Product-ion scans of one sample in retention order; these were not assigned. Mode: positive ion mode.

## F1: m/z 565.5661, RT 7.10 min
m=208.1882 h=4; m=267.2541 h=6; m=281.2812 h=14; m=282.2677 h=77; m=283.2698 h=22; m=284.2809 h=14; m=299.2935 h=28; m=300.2935 h=4; m=309.3132 h=9; m=310.3004 h=100; m=311.2980 h=21; m=312.3154 h=7; m=327.3300 h=20; m=563.3809 h=5; m=565.5604 h=9

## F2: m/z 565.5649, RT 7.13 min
m=184.8672 h=4; m=281.2806 h=28; m=282.2666 h=100; m=283.2713 h=25; m=284.2841 h=10; m=285.2979 h=3; m=299.2947 h=23; m=300.2963 h=5; m=309.3156 h=16; m=310.3006 h=95; m=311.3014 h=28; m=312.3231 h=7; m=327.3271 h=21; m=328.3303 h=6; m=565.5651 h=4

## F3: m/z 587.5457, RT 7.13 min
m=80.9146 h=3; m=190.8824 h=3; m=284.7978 h=3; m=475.9941 h=3; m=558.0109 h=18; m=559.0167 h=5; m=585.4254 h=6; m=585.5571 h=3; m=586.0454 h=10; m=587.5471 h=100

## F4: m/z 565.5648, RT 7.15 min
m=281.2831 h=15; m=282.2664 h=83; m=283.2700 h=28; m=284.2786 h=7; m=284.7982 h=2; m=299.2943 h=16; m=300.2950 h=6; m=309.3150 h=12; m=310.3007 h=100; m=311.3020 h=30; m=312.3102 h=7; m=327.3284 h=15; m=328.3293 h=6; m=563.4183 h=2; m=565.5661 h=7

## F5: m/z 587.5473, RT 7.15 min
m=413.9673 h=3; m=558.0084 h=10; m=585.4358 h=4; m=586.0438 h=8; m=587.5485 h=100

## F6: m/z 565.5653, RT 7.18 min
m=281.2831 h=15; m=282.2675 h=100; m=283.2687 h=19; m=284.2795 h=8; m=285.2879 h=2; m=299.2940 h=14; m=300.2985 h=5; m=309.3150 h=17; m=310.2994 h=87; m=311.3020 h=23; m=312.3080 h=5; m=327.3271 h=19; m=328.3287 h=4; m=565.5672 h=4

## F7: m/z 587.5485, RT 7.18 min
m=193.0637 h=2; m=283.2541 h=3; m=393.9646 h=2; m=475.9939 h=3; m=558.0161 h=14; m=584.5800 h=2; m=585.4612 h=5; m=585.5579 h=2; m=586.0434 h=4; m=587.5469 h=100

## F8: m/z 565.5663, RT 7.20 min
m=281.2829 h=20; m=282.2675 h=93; m=283.2707 h=25; m=284.2834 h=8; m=299.2937 h=27; m=300.2961 h=4; m=309.3162 h=18; m=310.3003 h=100; m=311.3022 h=31; m=312.3080 h=2; m=327.3272 h=21; m=328.3274 h=6; m=565.5646 h=9

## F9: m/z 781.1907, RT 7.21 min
m=223.0492 h=3; m=225.0246 h=3; m=284.9973 h=3; m=285.9957 h=3; m=299.0518 h=9; m=300.0511 h=6; m=301.0482 h=5; m=355.0601 h=14; m=356.0620 h=6; m=357.0604 h=16; m=358.0622 h=4; m=359.0180 h=6; m=360.0187 h=6; m=361.0177 h=7; m=371.0908 h=5; m=373.0911 h=7; m=431.0808 h=7; m=781.1909 h=100

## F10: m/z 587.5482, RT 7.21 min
m=107.9417 h=1; m=283.2512 h=2; m=311.2842 h=1; m=413.9627 h=1; m=455.9783 h=1; m=558.0159 h=10; m=585.4280 h=3; m=585.4730 h=2; m=586.0458 h=4; m=587.5468 h=100

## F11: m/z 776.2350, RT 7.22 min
m=223.0463 h=28; m=281.0379 h=12; m=284.9976 h=23; m=285.9975 h=8; m=299.0498 h=40; m=300.0525 h=15; m=301.0469 h=8; m=341.0050 h=10; m=355.0608 h=100; m=356.0607 h=32; m=357.0585 h=21; m=359.0213 h=45; m=360.0197 h=13; m=371.0934 h=41; m=372.0941 h=9; m=373.0802 h=8; m=429.0841 h=20; m=430.0808 h=12

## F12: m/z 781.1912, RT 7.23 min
m=223.0478 h=6; m=284.9976 h=3; m=285.9966 h=3; m=299.0526 h=8; m=300.0520 h=5; m=301.0471 h=5; m=355.0608 h=12; m=356.0614 h=9; m=357.0623 h=9; m=358.0614 h=3; m=359.0209 h=7; m=361.0208 h=4; m=371.0927 h=3; m=372.0941 h=3; m=373.0926 h=4; m=430.0829 h=3; m=431.0813 h=3; m=781.1907 h=100

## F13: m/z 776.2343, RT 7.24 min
m=167.0340 h=11; m=223.0477 h=28; m=225.0285 h=13; m=284.9971 h=23; m=297.0709 h=13; m=299.0506 h=51; m=300.0523 h=16; m=355.0616 h=100; m=356.0623 h=36; m=357.0604 h=19; m=359.0202 h=47; m=360.0210 h=15; m=361.0185 h=11; m=371.0941 h=28; m=372.0940 h=12; m=429.0845 h=20; m=430.0834 h=13; m=445.1141 h=10

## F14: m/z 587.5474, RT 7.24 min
m=311.2805 h=2; m=316.2674 h=1; m=455.9836 h=2; m=475.9885 h=2; m=558.0158 h=12; m=559.0115 h=3; m=584.6108 h=1; m=585.4401 h=2; m=585.4746 h=3; m=586.0427 h=2; m=587.5484 h=100

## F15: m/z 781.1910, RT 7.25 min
m=223.0467 h=5; m=224.0485 h=4; m=284.9980 h=4; m=285.9973 h=3; m=299.0495 h=8; m=300.0514 h=4; m=301.0475 h=7; m=355.0637 h=13; m=356.0622 h=9; m=357.0586 h=13; m=358.0613 h=4; m=359.0179 h=4; m=360.0204 h=3; m=361.0161 h=6; m=371.0926 h=4; m=373.0901 h=4; m=430.0806 h=3; m=781.1902 h=100

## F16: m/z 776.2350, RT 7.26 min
m=167.0349 h=10; m=223.0468 h=31; m=224.0482 h=10; m=281.0377 h=13; m=284.9977 h=21; m=299.0508 h=50; m=300.0500 h=13; m=341.0085 h=11; m=355.0619 h=100; m=356.0626 h=37; m=357.0607 h=19; m=359.0211 h=43; m=360.0191 h=15; m=371.0925 h=30; m=372.0949 h=13; m=373.0864 h=10; m=429.0830 h=28; m=430.0842 h=10

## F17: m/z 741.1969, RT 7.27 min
m=149.0215 h=23; m=167.0339 h=30; m=221.0684 h=11; m=225.0243 h=24; m=239.0788 h=19; m=281.0387 h=22; m=299.0507 h=100; m=300.0517 h=31; m=301.0489 h=9; m=341.0055 h=13; m=344.9712 h=18; m=355.0599 h=28; m=359.0194 h=53; m=360.0197 h=15; m=361.0190 h=12; m=415.0311 h=20; m=416.0280 h=8; m=429.0832 h=16

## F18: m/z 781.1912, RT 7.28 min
m=167.0332 h=4; m=223.0479 h=9; m=224.0471 h=4; m=284.9981 h=7; m=286.0001 h=4; m=299.0494 h=9; m=300.0516 h=7; m=301.0491 h=4; m=355.0605 h=15; m=356.0611 h=12; m=357.0587 h=18; m=358.0622 h=4; m=359.0194 h=10; m=360.0222 h=6; m=361.0213 h=7; m=371.0936 h=5; m=431.0832 h=6; m=781.1899 h=100

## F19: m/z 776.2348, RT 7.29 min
m=167.0350 h=14; m=223.0473 h=33; m=225.0258 h=14; m=281.0383 h=12; m=284.9978 h=24; m=297.0704 h=12; m=299.0507 h=51; m=300.0508 h=15; m=341.0067 h=11; m=355.0614 h=100; m=356.0616 h=30; m=357.0599 h=21; m=359.0190 h=37; m=360.0211 h=13; m=371.0932 h=34; m=372.0938 h=13; m=373.0869 h=9; m=429.0830 h=22

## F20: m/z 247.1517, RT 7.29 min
m=83.0298 h=5; m=107.0316 h=13; m=124.0609 h=100; m=125.0648 h=8; m=148.0635 h=30; m=165.0927 h=11

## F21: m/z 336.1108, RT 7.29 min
m=81.0384 h=5; m=95.0561 h=7; m=100.0461 h=4; m=111.0524 h=6; m=111.0875 h=4; m=256.2491 h=15; m=308.0800 h=8; m=336.1109 h=100

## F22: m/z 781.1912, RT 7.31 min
m=167.0346 h=5; m=175.1167 h=3; m=223.0459 h=8; m=283.0387 h=3; m=284.9996 h=7; m=285.9952 h=4; m=299.0500 h=9; m=300.0492 h=8; m=301.0494 h=14; m=355.0608 h=13; m=356.0609 h=13; m=357.0606 h=13; m=359.0277 h=12; m=361.0182 h=10; m=371.0957 h=6; m=430.0800 h=5; m=779.5432 h=3; m=781.1896 h=100

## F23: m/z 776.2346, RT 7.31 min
m=149.0228 h=10; m=167.0352 h=17; m=223.0463 h=24; m=225.0291 h=10; m=284.9979 h=23; m=299.0511 h=49; m=301.0535 h=10; m=341.0083 h=10; m=355.0613 h=100; m=356.0613 h=47; m=357.0618 h=15; m=359.0201 h=47; m=360.0232 h=19; m=361.0199 h=23; m=371.0942 h=25; m=373.0842 h=16; m=429.0818 h=23; m=430.0838 h=11

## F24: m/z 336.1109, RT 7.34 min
m=83.0526 h=6; m=95.0564 h=6; m=97.0349 h=5; m=97.0698 h=3; m=107.0569 h=5; m=111.0516 h=5; m=111.0888 h=5; m=149.1080 h=4; m=256.2504 h=11; m=308.0793 h=8; m=321.3040 h=3; m=336.1117 h=100

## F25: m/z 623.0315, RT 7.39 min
m=269.9239 h=4; m=289.9306 h=6; m=290.9126 h=4; m=331.9446 h=10; m=351.9519 h=8; m=353.9473 h=4; m=393.9631 h=19; m=413.9711 h=14; m=415.9670 h=12; m=455.9821 h=18; m=457.9772 h=5; m=475.9899 h=19; m=477.9854 h=33; m=540.0038 h=81; m=541.0053 h=11; m=558.0153 h=28; m=623.0313 h=100

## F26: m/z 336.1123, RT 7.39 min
m=81.0380 h=4; m=83.0541 h=3; m=111.0886 h=3; m=149.1120 h=3; m=256.2494 h=15; m=257.2537 h=6; m=279.1064 h=3; m=308.0833 h=4; m=336.1110 h=100

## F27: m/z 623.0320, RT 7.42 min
m=289.9317 h=6; m=290.9142 h=4; m=331.9435 h=11; m=333.9397 h=5; m=351.9510 h=7; m=353.9466 h=4; m=393.9629 h=20; m=413.9708 h=11; m=415.9666 h=12; m=455.9830 h=17; m=457.9790 h=6; m=475.9897 h=19; m=477.9854 h=34; m=478.9876 h=4; m=540.0040 h=90; m=541.0076 h=11; m=558.0151 h=29; m=623.0317 h=100

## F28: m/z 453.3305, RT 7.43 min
m=184.8700 h=6; m=187.0171 h=100; m=188.0186 h=13; m=205.0288 h=9; m=270.3026 h=7; m=305.1260 h=5; m=451.2642 h=5; m=453.3279 h=14

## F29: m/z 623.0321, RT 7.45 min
m=289.9310 h=5; m=291.9258 h=4; m=331.9444 h=7; m=351.9516 h=6; m=353.9469 h=4; m=393.9638 h=17; m=413.9705 h=11; m=415.9671 h=10; m=455.9827 h=14; m=457.9774 h=5; m=475.9900 h=17; m=477.9840 h=29; m=478.9861 h=4; m=540.0038 h=75; m=541.0062 h=9; m=558.0150 h=26; m=623.0316 h=100

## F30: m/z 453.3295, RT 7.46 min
m=187.0176 h=100; m=188.0197 h=30; m=451.2722 h=5; m=451.4132 h=6; m=453.3279 h=18

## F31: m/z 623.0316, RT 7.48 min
m=289.9315 h=5; m=331.9438 h=8; m=351.9511 h=6; m=353.9472 h=4; m=393.9630 h=18; m=413.9685 h=11; m=415.9653 h=11; m=455.9827 h=15; m=457.9802 h=4; m=475.9890 h=16; m=477.9845 h=31; m=478.9845 h=5; m=540.0040 h=86; m=541.0079 h=11; m=558.0145 h=28; m=559.0189 h=5; m=623.0316 h=100

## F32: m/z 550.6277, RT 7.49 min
m=268.2833 h=2; m=283.2464 h=2; m=296.3214 h=4; m=298.3324 h=4; m=493.9977 h=2; m=548.0490 h=2; m=548.3620 h=3; m=548.4578 h=2; m=550.6280 h=100

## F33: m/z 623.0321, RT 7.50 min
m=289.9305 h=6; m=331.9439 h=9; m=351.9521 h=5; m=353.9479 h=4; m=393.9637 h=16; m=413.9709 h=10; m=415.9664 h=10; m=455.9829 h=15; m=457.9790 h=5; m=475.9900 h=17; m=477.9854 h=30; m=478.9873 h=4; m=540.0040 h=77; m=541.0077 h=9; m=558.0152 h=23; m=623.0322 h=100

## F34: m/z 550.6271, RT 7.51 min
m=296.3191 h=7; m=298.3384 h=3; m=323.1440 h=2; m=381.1699 h=2; m=493.9840 h=2; m=547.3842 h=2; m=547.5017 h=3; m=550.6263 h=100

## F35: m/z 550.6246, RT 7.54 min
m=91.0238 h=2; m=149.1068 h=2; m=296.3211 h=9; m=298.3423 h=4; m=299.3408 h=2; m=321.1634 h=2; m=494.0007 h=3; m=547.3882 h=2; m=548.0531 h=2; m=550.6266 h=100

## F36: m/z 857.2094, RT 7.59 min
m=167.0343 h=2; m=224.0464 h=4; m=225.0521 h=3; m=281.0398 h=3; m=299.0515 h=4; m=301.0514 h=3; m=355.0608 h=7; m=356.0615 h=10; m=357.0613 h=10; m=358.0606 h=5; m=359.0180 h=3; m=360.0188 h=3; m=361.0209 h=4; m=371.0982 h=4; m=448.1114 h=3; m=621.4217 h=3; m=855.2109 h=100; m=857.2106 h=75

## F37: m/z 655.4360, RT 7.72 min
m=105.0418 h=3; m=137.0327 h=3; m=228.1323 h=4; m=417.2346 h=4; m=445.2647 h=37; m=446.2741 h=7; m=460.2906 h=82; m=461.2907 h=31; m=462.2983 h=4; m=653.3910 h=3; m=653.5615 h=3; m=655.4338 h=100

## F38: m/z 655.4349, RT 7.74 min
m=196.9712 h=2; m=417.2355 h=3; m=418.2417 h=2; m=443.3045 h=3; m=445.2687 h=29; m=446.2687 h=9; m=460.2902 h=89; m=461.2933 h=28; m=462.2948 h=5; m=653.4274 h=2; m=655.4330 h=100

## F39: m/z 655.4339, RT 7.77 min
m=193.0597 h=2; m=255.1226 h=4; m=417.2440 h=3; m=418.2378 h=5; m=443.2895 h=5; m=445.2671 h=26; m=446.2699 h=7; m=447.2701 h=4; m=460.2916 h=85; m=461.2934 h=29; m=462.2972 h=3; m=463.2885 h=2; m=478.3079 h=4; m=653.2786 h=2; m=653.4972 h=2; m=655.4324 h=100

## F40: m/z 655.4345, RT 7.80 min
m=123.0172 h=3; m=165.0344 h=2; m=237.0616 h=2; m=443.2870 h=2; m=445.2705 h=18; m=446.2704 h=7; m=460.2913 h=80; m=461.2964 h=26; m=462.2988 h=4; m=463.2967 h=2; m=478.3007 h=4; m=655.4335 h=100

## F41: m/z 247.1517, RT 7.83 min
m=83.0291 h=6; m=107.0323 h=4; m=124.0611 h=100; m=125.0656 h=7; m=148.0643 h=23; m=149.0666 h=2; m=165.0914 h=11

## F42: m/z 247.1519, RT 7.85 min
m=83.0287 h=4; m=107.0322 h=9; m=124.0613 h=100; m=125.0626 h=4; m=148.0648 h=31; m=149.0671 h=2; m=165.0910 h=10; m=189.0973 h=6; m=228.2121 h=2

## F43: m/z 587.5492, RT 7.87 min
m=190.8819 h=6; m=283.2539 h=7; m=311.2775 h=6; m=474.3138 h=5; m=475.9823 h=7; m=558.0097 h=26; m=584.5342 h=6; m=584.5781 h=7; m=585.4462 h=18; m=585.5479 h=6; m=586.0414 h=14; m=587.5472 h=100

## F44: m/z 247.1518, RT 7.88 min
m=107.0319 h=11; m=124.0611 h=100; m=125.0644 h=3; m=148.0632 h=16; m=149.0661 h=4; m=165.0927 h=8; m=189.0930 h=3

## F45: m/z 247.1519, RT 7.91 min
m=83.0297 h=4; m=107.0313 h=12; m=108.0352 h=2; m=124.0610 h=100; m=125.0645 h=7; m=148.0643 h=27; m=165.0914 h=13; m=189.0950 h=3

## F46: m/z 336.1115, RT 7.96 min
m=256.2483 h=6; m=277.1295 h=4; m=308.0802 h=10; m=336.1120 h=100

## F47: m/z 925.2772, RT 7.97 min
m=149.0214 h=10; m=223.0483 h=18; m=281.0392 h=14; m=284.9964 h=17; m=297.0720 h=11; m=299.0502 h=36; m=341.0112 h=10; m=355.0605 h=100; m=356.0624 h=40; m=357.0592 h=25; m=359.0203 h=46; m=361.0173 h=14; m=371.0915 h=39; m=372.0904 h=32; m=429.0834 h=26; m=430.0839 h=10; m=431.0786 h=15; m=445.1142 h=16

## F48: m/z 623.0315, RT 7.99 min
m=269.9227 h=4; m=289.9321 h=6; m=311.9363 h=4; m=331.9452 h=12; m=351.9509 h=8; m=393.9626 h=22; m=395.9587 h=4; m=413.9711 h=16; m=415.9665 h=13; m=455.9839 h=21; m=457.9809 h=6; m=475.9898 h=21; m=477.9849 h=35; m=478.9824 h=4; m=540.0038 h=89; m=541.0056 h=11; m=558.0147 h=34; m=623.0316 h=100

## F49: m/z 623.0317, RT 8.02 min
m=269.9260 h=4; m=289.9316 h=6; m=291.9261 h=4; m=309.9409 h=4; m=331.9444 h=10; m=351.9511 h=6; m=393.9632 h=17; m=395.9587 h=4; m=413.9720 h=13; m=415.9662 h=11; m=455.9829 h=15; m=457.9810 h=5; m=475.9903 h=20; m=477.9853 h=36; m=540.0044 h=83; m=541.0067 h=9; m=558.0147 h=27; m=623.0324 h=100

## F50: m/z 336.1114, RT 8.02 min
m=95.0550 h=3; m=109.0759 h=4; m=256.2499 h=8; m=277.1316 h=4; m=308.0805 h=12; m=309.0834 h=3; m=336.1108 h=100

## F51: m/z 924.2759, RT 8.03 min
m=167.0355 h=9; m=223.0474 h=17; m=281.0394 h=12; m=284.9974 h=15; m=299.0512 h=34; m=300.0511 h=10; m=355.0616 h=100; m=356.0636 h=37; m=357.0608 h=27; m=359.0196 h=40; m=360.0201 h=9; m=371.0940 h=59; m=372.0952 h=12; m=373.0901 h=13; m=429.0834 h=30; m=430.0849 h=14; m=431.0820 h=11; m=445.1159 h=16

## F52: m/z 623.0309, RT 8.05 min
m=289.9324 h=5; m=329.9493 h=4; m=331.9446 h=8; m=351.9519 h=7; m=373.9589 h=4; m=393.9625 h=17; m=413.9688 h=13; m=415.9662 h=8; m=455.9822 h=16; m=457.9792 h=4; m=475.9895 h=14; m=477.9859 h=28; m=540.0051 h=78; m=541.0078 h=9; m=558.0142 h=25; m=623.0318 h=100

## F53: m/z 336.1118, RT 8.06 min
m=256.2521 h=12; m=279.1072 h=6; m=308.0782 h=7; m=336.1120 h=100

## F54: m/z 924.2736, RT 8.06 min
m=223.0471 h=11; m=284.9971 h=12; m=297.0698 h=8; m=299.0511 h=28; m=300.0507 h=8; m=341.0068 h=8; m=355.0604 h=100; m=356.0600 h=30; m=357.0611 h=22; m=359.0202 h=30; m=360.0213 h=13; m=371.0923 h=46; m=372.0954 h=17; m=373.0818 h=9; m=429.0828 h=32; m=430.0822 h=11; m=431.0825 h=8; m=445.1115 h=18

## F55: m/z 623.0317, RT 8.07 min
m=125.9654 h=4; m=287.9351 h=5; m=289.9334 h=5; m=290.9159 h=5; m=331.9427 h=7; m=351.9529 h=7; m=393.9630 h=17; m=395.9589 h=4; m=413.9695 h=12; m=415.9668 h=10; m=455.9849 h=16; m=457.9785 h=4; m=475.9905 h=19; m=477.9858 h=33; m=540.0036 h=86; m=541.0062 h=8; m=558.0154 h=30; m=623.0315 h=100

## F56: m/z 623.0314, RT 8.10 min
m=289.9337 h=4; m=329.9463 h=4; m=331.9445 h=11; m=351.9532 h=6; m=353.9480 h=5; m=393.9645 h=21; m=413.9699 h=10; m=415.9677 h=11; m=455.9827 h=15; m=457.9798 h=4; m=475.9886 h=18; m=477.9858 h=32; m=478.9839 h=4; m=540.0045 h=83; m=541.0108 h=9; m=558.0165 h=25; m=559.0179 h=4; m=623.0319 h=100

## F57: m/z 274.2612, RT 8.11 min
m=88.0446 h=6; m=102.0624 h=5; m=106.0576 h=9; m=107.0576 h=5; m=148.0649 h=6; m=191.0660 h=6; m=205.0744 h=5; m=212.2220 h=5; m=230.2337 h=9; m=254.2325 h=13; m=255.2371 h=7; m=256.2507 h=19; m=272.2481 h=8; m=274.2603 h=100

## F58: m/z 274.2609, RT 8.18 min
m=88.0453 h=10; m=105.0409 h=8; m=106.0580 h=6; m=148.0637 h=6; m=191.0659 h=8; m=203.0673 h=5; m=254.2345 h=13; m=256.2482 h=19; m=272.2437 h=9; m=274.2605 h=100

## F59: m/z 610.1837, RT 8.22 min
m=73.0138 h=10; m=149.0209 h=12; m=167.0360 h=14; m=239.0790 h=42; m=281.0394 h=15; m=284.9983 h=36; m=286.9984 h=10; m=299.0486 h=24; m=300.0520 h=9; m=301.0518 h=9; m=355.0607 h=100; m=356.0621 h=34; m=357.0599 h=18; m=373.0698 h=9; m=415.0255 h=15; m=418.9890 h=18; m=607.5249 h=9; m=608.6678 h=22

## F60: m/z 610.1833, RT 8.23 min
m=73.0137 h=18; m=149.0217 h=10; m=167.0332 h=22; m=221.0652 h=12; m=239.0797 h=59; m=240.0800 h=21; m=241.0791 h=13; m=281.0367 h=14; m=284.9968 h=40; m=299.0493 h=54; m=300.0525 h=12; m=301.0442 h=12; m=355.0602 h=100; m=356.0616 h=38; m=357.0615 h=16; m=358.0572 h=10; m=607.5330 h=10; m=608.6674 h=21

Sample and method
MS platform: impact HD
Preparation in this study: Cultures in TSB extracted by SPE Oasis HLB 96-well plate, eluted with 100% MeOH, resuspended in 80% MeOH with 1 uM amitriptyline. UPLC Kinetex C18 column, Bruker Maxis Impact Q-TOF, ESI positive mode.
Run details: run type: pooled QC
Study: Human Skin Microbiome Isolates
